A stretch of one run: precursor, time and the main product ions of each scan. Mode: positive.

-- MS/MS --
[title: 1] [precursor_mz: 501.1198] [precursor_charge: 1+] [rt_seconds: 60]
m/z  INTENSITY
501.1150  1735
441.0984  2981
381.0765  5547
241.0286  3027
237.0342  2092
213.0337  1177
207.0241  876
199.0176  925
187.0179  1196
177.0133  2991
147.0028  10000
145.0236  906
104.9926  851
103.0133  4502

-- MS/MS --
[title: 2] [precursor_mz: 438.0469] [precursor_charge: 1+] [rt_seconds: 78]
m/z  INTENSITY
321.9971  3762
319.9817  5415
290.0442  3628
259.9975  3762
245.9817  2803
228.0440  2355
220.0026  10000
202.9999  4131
194.0235  3503
176.0129  2715
173.9971  2881
159.0102  2952
130.9790  2405
90.9482  3845

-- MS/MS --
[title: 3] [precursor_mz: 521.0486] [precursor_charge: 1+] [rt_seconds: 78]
m/z  INTENSITY
423.0802  1608
347.0639  1201
307.0330  6182
249.0278  10000
231.0172  4111
208.9966  3508
205.0382  1464
190.9861  4097
187.0276  1353
150.9913  3042
147.0327  2402
132.9808  5474
129.0223  4387
114.9704  4507

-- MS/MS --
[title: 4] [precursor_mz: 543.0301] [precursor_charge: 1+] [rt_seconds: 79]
m/z  INTENSITY
445.0633  3486
369.0468  7388
350.9654  2610
311.0410  6396
307.0461  1587
293.0300  3574
292.9611  10000
274.9503  2255
271.0096  4172
252.9994  3530
223.0612  3914
215.0529  1151
181.0150  1187
154.9630  1877

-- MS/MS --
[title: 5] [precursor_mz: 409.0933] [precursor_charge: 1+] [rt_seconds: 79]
m/z  INTENSITY
291.1019  684
273.0910  1174
257.0963  1434
247.1130  440
245.0968  396
229.1012  10000
227.0858  1741
212.0998  485
212.0616  414
203.0862  352
191.0487  501
166.0724  966
163.0544  1489
137.0600  388

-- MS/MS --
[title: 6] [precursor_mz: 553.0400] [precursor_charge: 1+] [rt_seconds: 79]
m/z  INTENSITY
362.0296  2446
321.9973  9512
319.9819  10000
291.9868  1691
290.0441  2795
286.0486  2920
275.9923  2725
259.9971  7832
257.9820  1848
247.9983  1669
245.9813  4397
220.0028  6685
202.9995  1760
194.0233  2034

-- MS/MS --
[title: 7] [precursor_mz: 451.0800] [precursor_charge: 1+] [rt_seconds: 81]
m/z  INTENSITY
294.9595  335
292.9611  531
269.0935  2729
259.0162  10000
237.0349  1082
215.0523  2208
208.0678  347
201.0108  424
197.0157  3467
187.0319  685
185.0164  395
161.0182  2494
154.9693  430
120.9873  540

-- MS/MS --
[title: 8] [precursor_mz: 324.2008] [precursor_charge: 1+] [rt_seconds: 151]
m/z  INTENSITY
283.0784  10000
270.1345  264
260.1505  249
224.0923  579
206.0811  250
181.0472  692
174.0541  207
162.0548  1653
127.0753  333

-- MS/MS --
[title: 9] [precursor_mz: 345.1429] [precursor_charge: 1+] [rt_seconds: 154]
m/z  INTENSITY
345.1429  10000
328.2472  862
327.1316  1149
281.0312  117
274.2009  260
273.0937  103
269.0339  140
268.2254  147
266.2477  168
259.0787  160
251.0226  155
207.1465  104
163.0602  4521
137.0598  125

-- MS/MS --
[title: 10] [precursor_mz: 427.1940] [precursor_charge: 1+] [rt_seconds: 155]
m/z  INTENSITY
427.1932  10000
409.1096  1366
397.1814  259
381.1152  272
377.0847  646
339.1427  182
272.7072  110
265.0683  156
247.1310  115
247.0573  1729
229.0472  424
215.0315  801
203.0517  385
197.0215  443

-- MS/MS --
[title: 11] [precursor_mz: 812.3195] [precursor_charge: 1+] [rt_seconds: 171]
m/z  INTENSITY
209.0806  10000
195.0650  1371
191.0700  1675
177.0544  2922
149.0595  788

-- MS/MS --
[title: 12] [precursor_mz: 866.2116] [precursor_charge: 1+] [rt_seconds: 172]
m/z  INTENSITY
520.0869  1033
410.0298  5986
340.0247  834
307.9971  6821
304.0025  702
294.0047  1089
275.9937  948
263.9711  2094
245.1169  1592
235.9765  1168
209.0807  10000
195.0654  1842
191.0699  2629
177.0547  1599

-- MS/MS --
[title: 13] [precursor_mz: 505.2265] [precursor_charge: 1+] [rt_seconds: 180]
m/z  INTENSITY
505.2249  10000
487.2142  1025
461.1985  1425
440.9239  92
365.1026  110
363.0895  156
343.1693  89
299.1445  80
201.0374  76
195.0649  622
177.0552  145
163.0753  588
140.1819  76
133.0648  108

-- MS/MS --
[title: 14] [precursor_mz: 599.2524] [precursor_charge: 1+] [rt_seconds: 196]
m/z  INTENSITY
599.2527  10000
581.2411  1042
567.2250  706
563.2294  378
549.2151  1261
421.2188  350
405.2087  950
391.1935  2100
387.1996  494
373.1828  516
355.1721  1097
197.1511  842
181.0104  403
151.0002  384

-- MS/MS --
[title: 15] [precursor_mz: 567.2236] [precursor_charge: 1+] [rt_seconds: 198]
m/z  INTENSITY
567.2230  10000
549.2110  969
531.2031  538
523.2334  436
405.0946  530
391.1932  5781
373.1820  1748
359.2025  449
355.1714  1373
329.1925  596
233.0806  385
197.1510  1699
181.0100  483
150.9998  412

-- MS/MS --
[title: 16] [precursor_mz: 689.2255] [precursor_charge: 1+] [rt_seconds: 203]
m/z  INTENSITY
689.2258  7793
451.1427  10000
419.1191  393
395.1147  406
391.1217  610
387.1803  2303
331.1539  237
327.1597  964
297.0988  678
265.1095  1754
189.0536  314
163.0394  240
119.0861  206
107.0860  218

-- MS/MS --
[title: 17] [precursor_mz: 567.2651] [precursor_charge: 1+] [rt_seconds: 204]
m/z  INTENSITY
567.2645  10000
549.2528  1019
535.2374  1094
517.2256  2166
391.1925  1276
387.1984  353
373.1833  318
359.2035  5703
355.1719  434
341.1923  478
197.1513  511
167.0705  462
163.0753  844
151.0392  300

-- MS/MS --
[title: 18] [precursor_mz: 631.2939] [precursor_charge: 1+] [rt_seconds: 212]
m/z  INTENSITY
631.2936  10000
599.2670  363
451.2297  2125
425.2494  1429
423.2357  611
419.2029  870
381.1885  1483
349.1629  448
262.0382  284
216.0334  320
203.0522  1396
201.0373  274
199.0246  297
198.0213  551

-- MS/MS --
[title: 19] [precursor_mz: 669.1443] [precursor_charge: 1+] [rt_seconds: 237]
m/z  INTENSITY
651.1328  569
475.1016  6787
461.0860  10000
443.0757  1288
415.0800  733
387.0856  941
377.1007  363
363.0851  500
324.0625  646
323.0550  687
317.0450  352
285.0389  794
281.0800  418
153.0181  2207

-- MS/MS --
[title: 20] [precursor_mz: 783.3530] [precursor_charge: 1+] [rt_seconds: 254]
m/z  INTENSITY
455.1304  8149
437.1201  10000
423.1042  1659
405.0936  2822
377.0976  554
373.0680  1873
351.2135  7383
250.8379  391
231.0620  1569
229.0467  9033
199.0368  1096
198.0290  1216
197.0208  1464
95.0863  490

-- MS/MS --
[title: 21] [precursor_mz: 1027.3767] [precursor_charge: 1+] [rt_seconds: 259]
m/z  INTENSITY
595.2346  1980
455.1308  6807
437.1202  8809
423.1050  930
405.0940  2438
377.1006  711
373.0685  1279
345.0746  355
247.0579  258
231.0627  1497
229.0470  10000
199.0365  864
198.0290  1136
197.0207  2091

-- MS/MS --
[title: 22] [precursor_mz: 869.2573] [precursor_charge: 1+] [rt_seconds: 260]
m/z  INTENSITY
455.1310  5859
437.1199  8037
423.1049  1142
405.0944  3159
377.0986  1274
373.0692  1709
345.0726  354
231.0629  1172
230.0529  359
229.0468  10000
199.0370  931
198.0288  883
197.0203  1729
91.9460  354

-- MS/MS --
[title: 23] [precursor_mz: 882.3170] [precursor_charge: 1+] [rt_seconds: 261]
m/z  INTENSITY
415.1382  7456
397.1278  10000
365.1013  1786
191.0701  6514
190.0629  327
189.0545  1904
159.0440  1086

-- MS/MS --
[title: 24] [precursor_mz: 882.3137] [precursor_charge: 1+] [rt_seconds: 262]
m/z  INTENSITY
415.1380  7251
397.1278  10000
365.1014  1444
191.0701  6592
190.0627  384
189.0545  1715
159.0439  1306
131.0491  231

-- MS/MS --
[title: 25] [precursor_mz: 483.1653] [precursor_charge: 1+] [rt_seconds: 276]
m/z  INTENSITY
483.1657  2925
451.1382  10000
423.1414  486
419.1126  688
275.0879  3562
245.0785  1082
244.0710  544
243.0631  489
231.0625  2150
217.0827  806
213.0520  639
199.0368  1581
198.0293  480
95.0862  595

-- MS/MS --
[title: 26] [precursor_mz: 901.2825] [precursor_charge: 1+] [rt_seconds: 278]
m/z  INTENSITY
469.1470  2148
455.1309  6528
451.1360  3103
437.1202  8091
423.1027  705
405.0930  2347
377.0995  852
373.0672  1423
245.0788  977
231.0629  1653
229.0468  10000
199.0361  929
198.0287  1499
197.0208  2001

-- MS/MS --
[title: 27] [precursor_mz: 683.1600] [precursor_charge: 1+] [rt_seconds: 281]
m/z  INTENSITY
507.1278  5098
475.1022  7451
443.0744  621
415.0837  643
287.0542  3105
286.0469  9360
258.0511  743
257.0446  1268
221.0803  1190
191.0702  1359
190.0621  10000
189.0543  4470
175.0390  2593
161.0593  876

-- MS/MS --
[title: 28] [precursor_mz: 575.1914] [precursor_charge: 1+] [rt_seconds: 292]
m/z  INTENSITY
529.1837  1442
307.0947  486
305.0807  1260
279.1017  860
275.0701  1004
247.0753  1006
245.0598  1366
242.9865  463
191.0699  10000
189.0556  436
159.0439  4023
133.0651  461
132.0573  888
131.0490  525

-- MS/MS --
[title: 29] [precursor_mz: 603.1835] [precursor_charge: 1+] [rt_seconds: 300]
m/z  INTENSITY
603.1871  1086
571.1580  889
275.0697  828
205.0493  7622
192.0778  8481
191.0701  10000
191.0341  2053
189.0549  2406
177.0545  3040
173.0231  6885
159.0436  3936
145.0285  706
131.0493  897
119.0853  798

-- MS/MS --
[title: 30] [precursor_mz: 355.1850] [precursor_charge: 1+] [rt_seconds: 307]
m/z  INTENSITY
355.1850  10000
337.1731  1134
308.8994  279
257.1128  333
243.7372  226
217.0810  2224
147.0450  251
76.0690  241

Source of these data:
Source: Stachytarpheta cayennensis
Instrument: Q Exactive
Material: plant
Extract: methanol-water (4:1)
Latitude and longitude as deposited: 21.59 N, 157.96 W
Method: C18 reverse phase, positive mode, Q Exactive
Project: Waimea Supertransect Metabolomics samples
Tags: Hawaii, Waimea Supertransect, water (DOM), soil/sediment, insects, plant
